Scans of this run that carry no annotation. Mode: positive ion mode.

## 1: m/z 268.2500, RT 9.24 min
ProductMz,Height
69.039,6
86.068,5
95.059,6
100.052,4
123.091,5
132.964,4
136.033,5
186.202,14
224.220,11
226.237,100
227.242,11
268.250,15

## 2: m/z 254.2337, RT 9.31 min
ProductMz,Height
83.055,6
95.057,8
97.073,9
104.081,5
115.941,6
131.047,6
166.056,6
210.204,13
212.220,100
213.227,5
254.231,23

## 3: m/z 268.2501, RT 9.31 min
ProductMz,Height
97.072,10
136.039,5
156.156,5
170.170,5
186.201,16
226.237,100
227.244,5
268.249,17

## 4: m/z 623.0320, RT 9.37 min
ProductMz,Height
289.929,5
331.944,8
351.954,8
353.947,5
373.954,4
393.965,15
413.970,13
415.965,6
455.982,18
457.978,5
475.989,17
477.986,33
540.004,93
541.009,8
558.015,27
623.031,100

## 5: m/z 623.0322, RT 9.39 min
ProductMz,Height
125.967,4
331.944,9
351.948,6
353.949,4
393.964,15
413.969,10
415.966,11
455.983,14
457.979,5
475.990,18
477.985,35
540.004,83
541.007,11
558.017,27
623.031,100

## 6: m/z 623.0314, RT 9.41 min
ProductMz,Height
269.924,5
289.930,7
291.929,4
331.944,12
351.953,9
353.947,5
373.959,5
393.964,23
395.957,5
413.969,15
415.968,14
455.984,18
457.979,5
475.991,22
477.986,44
478.988,6
540.004,95
541.008,10
558.016,34
623.033,100

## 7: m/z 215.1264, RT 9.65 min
ProductMz,Height
84.931,43
90.874,18
91.028,11
92.872,14
113.940,11
115.027,31
116.037,20
117.044,11
128.038,11
129.047,17
131.062,42
131.907,15
142.057,12
143.063,22
145.042,100
145.079,15
157.080,16
158.086,11
159.058,16
159.094,14
172.104,10
187.131,9

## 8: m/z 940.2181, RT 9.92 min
ProductMz,Height
319.177,100
320.181,23
321.183,5
622.035,5
644.008,12
645.006,4
650.420,3

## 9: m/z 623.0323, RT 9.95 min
ProductMz,Height
289.932,5
290.914,4
331.944,10
333.940,4
351.950,8
393.964,23
413.972,12
415.967,13
455.984,19
457.980,6
475.989,20
477.986,34
540.004,90
541.007,9
558.014,31
623.032,100

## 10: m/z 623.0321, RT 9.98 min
ProductMz,Height
289.930,6
290.916,4
291.929,4
331.944,10
333.938,4
351.952,10
353.947,5
393.964,20
413.970,11
415.967,13
455.984,18
457.983,5
475.992,21
477.984,32
540.004,88
541.008,10
558.016,31
623.031,100

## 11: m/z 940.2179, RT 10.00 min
ProductMz,Height
317.157,5
319.178,100
320.182,17
644.016,32

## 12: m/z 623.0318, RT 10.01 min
ProductMz,Height
269.924,5
289.932,7
291.927,4
331.944,12
351.951,10
353.945,4
373.957,4
393.963,23
413.970,13
415.966,14
455.982,19
457.978,5
475.991,23
477.986,36
478.983,5
540.004,96
541.007,10
558.015,32
623.032,100

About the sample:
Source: Heterobasidion occidentale
Mass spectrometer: impact HD
Setting: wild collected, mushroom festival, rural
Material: mushroom fruiting body tissue
Extract: methanol
Dataset: Mount Pisgah Mushrooms 2019 Samples
Tags: Mushrooms, Mount Pisgah
Accession: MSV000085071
